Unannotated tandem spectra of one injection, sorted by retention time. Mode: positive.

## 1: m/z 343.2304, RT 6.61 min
strong (>30%): 193.1180 203.1069 217.8040 255.3164 265.1467 286.3513 286.6949 293.6927 301.2116 327.2270 341.1182 341.2037 341.2629
medium (5-30%): 95.0827 139.1045 143.0832 147.1180 159.1143 264.2889 301.1546 328.2394 334.1469

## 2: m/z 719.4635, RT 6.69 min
strong (>30%): 383.2180
medium (5-30%): 139.0575 189.1639 244.9669 257.0716 279.2091 295.1679 304.9763 323.1971 330.1568 334.1978 355.2249 359.2189 381.2250 383.2608 383.8182 384.2190 385.1670 533.3547 549.3817 631.4386 705.4681

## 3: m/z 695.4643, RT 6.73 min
strong (>30%): 359.2174
medium (5-30%): 360.2209 361.2305

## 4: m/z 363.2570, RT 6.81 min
strong (>30%): 234.1576 235.1286 275.1588 345.2397
medium (5-30%): 135.0770 158.9601 175.1048 192.1091 217.1577 223.1297 235.1604 236.1330 247.1679 261.1413 274.1487 276.1633 284.2159 286.3096 305.2393 322.2159 347.2523 361.2356

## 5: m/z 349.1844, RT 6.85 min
strong (>30%): 235.1293 236.1331 309.1989
medium (5-30%): 109.1029 111.0804 113.0970 163.0723 173.1298 193.1590 215.1112 222.1159 239.0927 249.1458 257.1029 261.1365 264.1523 297.7648 307.2704 315.1773 333.2315 335.9239 347.2519

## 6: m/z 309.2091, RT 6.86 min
strong (>30%): 107.0874 137.1347 163.1435 163.9733 169.1126 169.1696 192.1038 212.9839 221.1488 230.8859 237.0965 247.0798 258.1028 270.8874 291.2617 306.1584 307.2246 307.2610

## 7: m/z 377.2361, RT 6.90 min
strong (>30%): 129.0781 153.9990 167.1049 171.0384 171.9089 180.1096 226.0813 236.1136 253.1429 269.1408 279.1617 288.1516 292.9009 301.1364 309.1998 316.2026 318.2018 331.1475 367.0010 367.2260 375.1936 375.2416

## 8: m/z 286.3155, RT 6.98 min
strong (>30%): 284.3311
medium (5-30%): 121.1035 155.1796 160.1350 174.1318 180.9228 183.0466 185.1150 207.0712 207.1744 208.1839 209.0751 218.9182 220.9292 225.1012 226.9893 247.2114 257.0329 262.0767 267.1954 268.3025 284.2938

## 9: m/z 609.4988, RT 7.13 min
strong (>30%): 135.1152 145.0995 158.1162 169.0995 169.1254 183.1109 189.1606 201.1735 218.9208 286.3122 288.9159 291.2350 305.2417 331.2614 359.2867 397.3356 425.3427 450.8077 501.3914 563.4389 564.4545 565.4548

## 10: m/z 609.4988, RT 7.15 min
strong (>30%): 107.0842 131.0867 142.1033 143.0920 145.0964 147.1175 173.1320 185.1307 197.1343 211.1503 223.1518 284.3300 285.3403 288.9153 291.2303 305.2441 345.2446 370.3058 393.2828 397.3111 488.3957 538.8913

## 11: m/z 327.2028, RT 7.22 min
strong (>30%): 119.0836 128.9537 143.0804 169.1022 173.1507 241.1884 243.1721 265.1980 283.2051 286.3029 287.6856 294.2768

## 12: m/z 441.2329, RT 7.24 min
strong (>30%): 152.9780 251.1884 253.1036 353.2027 361.2354 362.2339 382.3209 383.2246 439.3017
medium (5-30%): 103.0400 157.1030 189.1686 210.1119 217.1368 220.9277 261.2068 263.1113 281.2470 288.9221 353.2943 354.2189 419.2714

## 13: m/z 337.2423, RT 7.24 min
strong (>30%): 293.2090 294.2134
medium (5-30%): 119.0857 125.0925 129.9863 135.1096 147.1150 151.0338 151.0713 177.1240 179.1039 204.9254 213.1142 222.1541 258.1343 263.1616 275.1976 291.1932 310.1373 320.2320 321.2433 335.2003

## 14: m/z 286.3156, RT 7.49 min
strong (>30%): 97.0663 137.1322 143.9960 165.0888 177.0802 177.1279 189.1649 203.1630 207.1694 208.1721 238.2224 243.1225 268.3005 284.1251 284.2896 284.3317

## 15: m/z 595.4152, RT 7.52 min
strong (>30%): 317.1776
medium (5-30%): 301.2057 318.1818 335.1874 336.1868 343.2231
weak (<5%): 244.1260 593.3303

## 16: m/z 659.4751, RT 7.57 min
strong (>30%): 273.1779 409.2696
medium (5-30%): 107.0172 145.0191 159.0826 199.0196 209.0314 216.1408 258.1247 270.3156 274.1788 275.1225 333.1784 340.1570 343.2216 363.0915 371.1875 383.2710 397.2321 410.2699 411.2720 431.2542

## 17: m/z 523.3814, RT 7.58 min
strong (>30%): 273.1780
medium (5-30%): 274.1827

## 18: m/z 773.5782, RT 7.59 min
strong (>30%): 273.1773 317.1770
medium (5-30%): 189.1056 196.0879 250.0918 271.1130 274.1814 275.1852 318.1779 335.1860 387.2494 408.2677 409.2737 417.2117 472.1535 545.3854 546.3827 547.3795 563.3973 697.2164 771.4702 771.4816

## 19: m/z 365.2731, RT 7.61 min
strong (>30%): 309.2162
medium (5-30%): 109.0986 121.1011 123.0803 147.1142 149.1362 159.1186 170.1095 170.9932 207.1012 213.1635 269.2241 283.1311 285.1361 287.2266 301.1485 317.1789 323.2452 326.2005 327.2267 342.1764 347.2646

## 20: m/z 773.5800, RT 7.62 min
strong (>30%): 317.1783 771.4795
medium (5-30%): 93.9813 149.1280 172.1203 235.1329 256.1335 273.1738 304.1694 318.1816 318.3011 335.1885 371.2722 431.2974 438.1610 467.5551 545.3831 546.3955 559.3470 688.4003 693.4907 703.3399

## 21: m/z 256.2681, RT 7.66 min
strong (>30%): 121.0549 141.1228 143.9839 161.1410 164.2049 169.0346 194.1141 197.9176 207.1823 240.2600

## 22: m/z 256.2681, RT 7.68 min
strong (>30%): 102.0919 107.0894 130.1226 158.1513 177.1570 198.1588 205.9698 212.1423 214.1414 239.1480 241.2146 253.8136 254.2450

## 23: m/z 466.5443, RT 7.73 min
strong (>30%): 135.0706 137.1301 140.0754 187.1434 194.9585 235.0966 306.2666 311.2958 322.0910 327.9324 364.1702 365.1470 379.1761 385.7306 391.2791 424.8495 443.2256 450.8126 463.2322 463.2809 464.2899 464.3423

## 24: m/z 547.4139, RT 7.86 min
strong (>30%): 293.1768 311.1873
medium (5-30%): 121.1077 191.1752 193.0427 223.0838 292.0875 294.1768 295.1569 297.1606 309.2305 312.1893 314.1956 330.2174 384.0277 384.2306 412.1219 422.2562 451.2728 537.7888 545.2780 545.3727

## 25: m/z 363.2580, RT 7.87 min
strong (>30%): 234.1576 235.1292 275.1617 345.2387
medium (5-30%): 135.0764 158.9622 175.1086 223.1298 231.2171 234.1209 235.1613 236.1333 245.1489 251.1605 263.1628 274.1457 276.1647 299.1945 305.2420 346.2414 361.1682 361.2340

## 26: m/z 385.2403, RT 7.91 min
strong (>30%): 307.2240
medium (5-30%): 165.0606 171.0280 201.0464 218.1218 254.2037 295.1500 306.2433 306.8517 307.1550 308.0766 308.2243 310.1306 312.1949 341.1593 369.2385 383.2757
weak (<5%): 133.0655 161.0225 300.1908 306.1757 309.2258

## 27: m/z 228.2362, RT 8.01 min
strong (>30%): 95.0844 97.0989 101.0558 109.1008 142.1227 145.9299 148.0946 180.1178 185.1041 186.9541 190.1640 193.0539 210.2260 211.2216

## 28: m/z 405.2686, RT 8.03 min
strong (>30%): 151.9903 205.1216 211.1666 254.9280 261.1816 265.2113 271.2054 280.7205 281.1767 281.2242 307.1938 321.0666 337.1289 346.2473 349.2125 351.1771 360.1704 365.1507 367.9820 402.3027 403.2453 403.2893

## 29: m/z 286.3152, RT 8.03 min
strong (>30%): 189.1641 207.1731 243.2305
medium (5-30%): 86.0358 95.0859 109.0680 109.1021 111.1209 123.1137 133.0990 147.1194 155.0804 165.1638 207.2059 208.1852 225.2220 226.2247 241.2117 244.2330 261.2406 268.2958 269.2554

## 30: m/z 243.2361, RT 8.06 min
strong (>30%): 101.0597 115.0731 125.1335 139.1111 141.0498 145.1231 149.1288 157.1242 167.1384 173.1586 201.1808 201.8686 205.1786 209.1871
medium (5-30%): 115.0568 138.1386 207.0681 227.1420 241.1744

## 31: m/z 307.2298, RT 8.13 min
strong (>30%): 259.2410 305.1571 305.2458
medium (5-30%): 105.0725 109.1019 121.1000 147.1178 154.1005 161.0923 163.1134 169.1620 181.1210 193.1260 203.1775 215.1768 217.1638 222.1606 243.2097 252.1741 260.2400 263.2379 287.2327

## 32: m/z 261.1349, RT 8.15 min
strong (>30%): 119.0598 131.0005 159.1189 161.1337 215.0511 219.2185 227.1781 229.0719 237.8510 239.0619 245.2281 249.0295 257.1827 258.1092 259.0738 259.1147 259.2088 259.2780

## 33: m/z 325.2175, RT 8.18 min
strong (>30%): 171.1337 246.2296 277.1769 277.2155 278.2164 287.1903 323.2152
medium (5-30%): 93.0710 117.0746 125.0913 133.1161 147.1169 175.1479 184.1468 221.1589 262.1958 277.0875 281.7151 282.1729 285.1787 299.1909 316.7624

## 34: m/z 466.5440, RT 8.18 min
strong (>30%): 129.9706 155.1051 169.0507 185.9771 212.0989 214.2551 226.9353 232.1064 239.1113 243.2872 306.1585 308.1013 315.2446 324.1731 325.2243 339.0933 381.1550 391.2816 463.2491 463.2833 463.7742 464.2864

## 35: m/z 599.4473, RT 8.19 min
strong (>30%): 319.1936 320.1936 337.2044
medium (5-30%): 153.0177 250.1521 253.0710 259.0758 259.0982 263.2668 273.1525 281.1374 299.2022 303.2125 321.1925 327.2082 338.2044 349.2700 461.1879 512.3339 529.3210 596.3922 597.8770

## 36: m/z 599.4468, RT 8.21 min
strong (>30%): 319.1950 337.2040
medium (5-30%): 223.1107 244.1228 297.0851 304.2495 315.1985 319.0866 320.1953 323.1878 325.2099 338.2094 339.2442 345.2495 355.2053 391.1985 433.3213 461.1764 502.2789 595.8491 596.3890 597.3738

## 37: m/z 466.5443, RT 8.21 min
strong (>30%): 137.1393 167.0355 169.0460 171.1374 189.0840 212.0958 242.2884 251.1982 253.0501 253.1183 265.1625 281.1406 355.1790 373.2847 379.0944 388.2203 404.1808 427.2483 462.9577 463.2982 463.3389 463.7846

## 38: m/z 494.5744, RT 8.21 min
strong (>30%): 494.5672
medium (5-30%): 107.0915 151.1180 166.0954 191.0459 213.1320 215.1240 219.1006 226.9517 288.9217 300.1703 306.2524 313.2087 351.2216 353.1190 407.2516 423.1935 425.1200 436.2928 451.3130

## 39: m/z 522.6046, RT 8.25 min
strong (>30%): 133.0864 149.0893 177.1202 229.0631 241.1593 270.9761 272.1535 288.9127 294.0948 298.9683 301.2163 312.1919 342.2056 353.7180 369.2316 371.1501 371.9519 376.9934 387.2455 458.9543 504.3155 520.3546

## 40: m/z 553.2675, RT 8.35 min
strong (>30%): 119.0836 174.9966 199.0927 262.1213 286.3199 287.1422 405.1774 419.1923 425.2262 551.3506
medium (5-30%): 117.0873 142.0560 151.0297 153.0519 170.0870 205.1221 218.9473 289.1795 314.1037 331.0858 408.2278 533.2898

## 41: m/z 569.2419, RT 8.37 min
strong (>30%): 90.9785 109.0988 158.9611 174.0767 192.9739 225.1102 226.9510 239.0960 243.9335 269.1740 277.0612 286.3123 294.9332 352.8876 362.9187 365.2536 399.8954 419.8229 430.9077 434.9599 502.1234 567.3979

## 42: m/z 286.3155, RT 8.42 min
strong (>30%): 189.1621 208.1784 253.2155 284.2954
medium (5-30%): 69.0141 123.1159 133.1027 147.1158 165.1628 173.1037 207.1730 218.0150 220.9423 236.8085 241.8860 245.0754 255.1059 255.2322 257.1157 268.2015 281.2242 284.2562

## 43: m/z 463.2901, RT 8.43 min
strong (>30%): 125.0935 151.0519 187.1051 193.9204 264.9098 270.3145 305.1529 339.1673 355.2279 362.9177 384.2269 395.2083 398.1894 415.2594 419.3047 431.3309 452.2926 461.0797 461.3875 463.2863

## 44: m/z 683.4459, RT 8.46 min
strong (>30%): 355.2251
medium (5-30%): 170.9787 183.0249 226.9502 283.1064 307.2390 325.2310 345.2432 350.1744 355.2954 356.2295 466.7167 600.1857 612.3981 680.4190
weak (<5%): 142.0467 261.1397 308.2235 327.2297 349.2673 457.9993 680.3568

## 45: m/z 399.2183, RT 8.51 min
strong (>30%): 150.1259 153.1231 156.1325 198.9745 227.1865 243.0723 263.9091 267.1750 279.1445 287.1586 305.2057 307.8629 323.2545 358.1890 368.1908 380.3500 380.9868 391.7843 396.4110 396.6884 397.1947 397.2750

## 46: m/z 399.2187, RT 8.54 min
strong (>30%): 138.0611 153.0689 156.1360 171.0979 181.1230 226.9466 227.1325 227.1625 231.0771 243.0754 265.1294 311.1859 320.2851 322.2471 325.1117 328.2269 355.6997 358.3811 383.2433 396.2555 396.3040 397.1820

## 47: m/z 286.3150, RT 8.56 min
strong (>30%): 111.0784 123.0826 127.1453 128.9968 149.1330 173.1089 189.1651 207.1742 208.1736 243.2437 245.1003 253.2180 268.3010 268.3286 271.2381 284.1924 284.2931 284.3331
medium (5-30%): 147.1128 206.1241 242.1213 255.1218

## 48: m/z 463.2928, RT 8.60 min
strong (>30%): 101.0619 114.1494 170.0979 176.0254 194.9309 232.0278 280.1609 307.2151 339.1642 340.1913 353.1833 393.2163 402.8303 404.8221 410.1978 414.0119 457.9660 460.2988 461.2758 461.3327

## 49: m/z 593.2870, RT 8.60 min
strong (>30%): 288.9164 460.2244 533.2561
medium (5-30%): 226.9536 277.1807 307.2167 320.2295 321.8592 356.1556 388.3112 398.8813 431.3068 454.2425 461.2173 461.2457 490.2712 491.1948 506.2278 506.2889 525.2953 526.2998 559.1650

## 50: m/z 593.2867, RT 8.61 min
strong (>30%): 282.1699 307.2220 505.2120 533.2474 534.2571 590.4285 591.4274
medium (5-30%): 151.0962 167.0641 237.1521 239.9648 262.0995 271.0124 295.1472 408.2411 441.7022 447.2130 457.7786 460.2214 506.2268 535.2488 564.2377

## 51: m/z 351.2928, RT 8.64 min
strong (>30%): 349.1827
medium (5-30%): 113.1375 122.1111 127.1524 133.0843 133.9790 147.1035 157.1222 167.1414 185.1371 198.1342 206.9542 221.2216 241.2215 301.9012 303.2288 306.1697 309.6866 313.2951 335.2867 335.3122 349.2585

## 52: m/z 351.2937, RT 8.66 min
strong (>30%): 333.2737 349.1831
medium (5-30%): 147.0818 149.0653 157.1098 163.1185 187.1301 199.1665 213.1849 214.0430 250.1779 276.2837 284.1093 285.0494 295.1946 306.2812 311.2892 313.2831 322.3668 325.2426 331.1196 349.2573

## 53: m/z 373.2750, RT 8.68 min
strong (>30%): 134.0940 151.1084 153.1262 173.0358 216.1766 224.9670 226.9685 254.1027 271.3138 273.1824 304.6980 311.9847 315.2308 329.2386 333.2812 340.1802 353.2094 353.3066 355.3860 371.1775 371.2513 371.2846

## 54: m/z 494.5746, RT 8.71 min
strong (>30%): 188.1061 199.1722 201.8608 209.1187 217.1006 226.9506 242.2861 288.9201 288.9742 295.1989 328.2323 411.2026 413.3202 439.2216 451.7819 453.2714 479.3534 491.3542 492.1707 492.2502 492.5373

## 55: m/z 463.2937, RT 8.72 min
strong (>30%): 80.8998 135.0825 141.1212 162.0628 166.9383 173.0832 179.0008 180.0782 198.1062 203.1410 206.0847 219.0970 240.0576 291.1096 309.1476 315.1606 333.1988 374.2170 427.3319 428.7237 442.3346 447.3088

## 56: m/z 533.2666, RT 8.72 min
strong (>30%): 515.2466
medium (5-30%): 148.9657 207.0991 263.1254 276.7305 281.7960 294.2319 337.2386 367.2769 413.3444 419.3181 442.2132 461.2050 471.2577 487.2672 500.2184 501.2324 505.2625 514.8837 516.2477 516.3582 531.3437

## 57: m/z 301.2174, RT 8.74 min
strong (>30%): 257.2464 258.2508
medium (5-30%): 110.1071 239.2351 240.2389 259.2531 276.2615
weak (<5%): 140.1133 154.9096 169.9526 216.2060 275.2589 299.1790

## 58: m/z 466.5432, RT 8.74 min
strong (>30%): 152.0495 175.0735 187.0592 187.1110 203.0245 242.2767 243.2907 257.1386 286.7285 294.2351 351.1218 397.2772 399.2789 404.3378 445.3364 464.3146

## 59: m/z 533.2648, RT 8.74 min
strong (>30%): 515.2447 516.2432
medium (5-30%): 207.1014 276.2405 279.2263 337.2349 405.2262 443.2263 472.2318 474.2639 477.2276 485.1995 486.1985 487.1996 487.2406 488.2305 500.2210 501.2251 503.2306 505.2581 517.2501 519.2416

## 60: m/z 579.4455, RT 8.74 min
strong (>30%): 301.2094
medium (5-30%): 302.2119 577.4291
weak (<5%): 303.2113 319.2189 561.3511

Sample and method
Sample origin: Cyanobacteria
MS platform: maXis
Preparation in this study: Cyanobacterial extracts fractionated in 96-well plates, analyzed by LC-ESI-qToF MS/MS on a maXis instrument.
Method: LC-ESI-qToF MS/MS, maXis
Title: Cyanobacteria
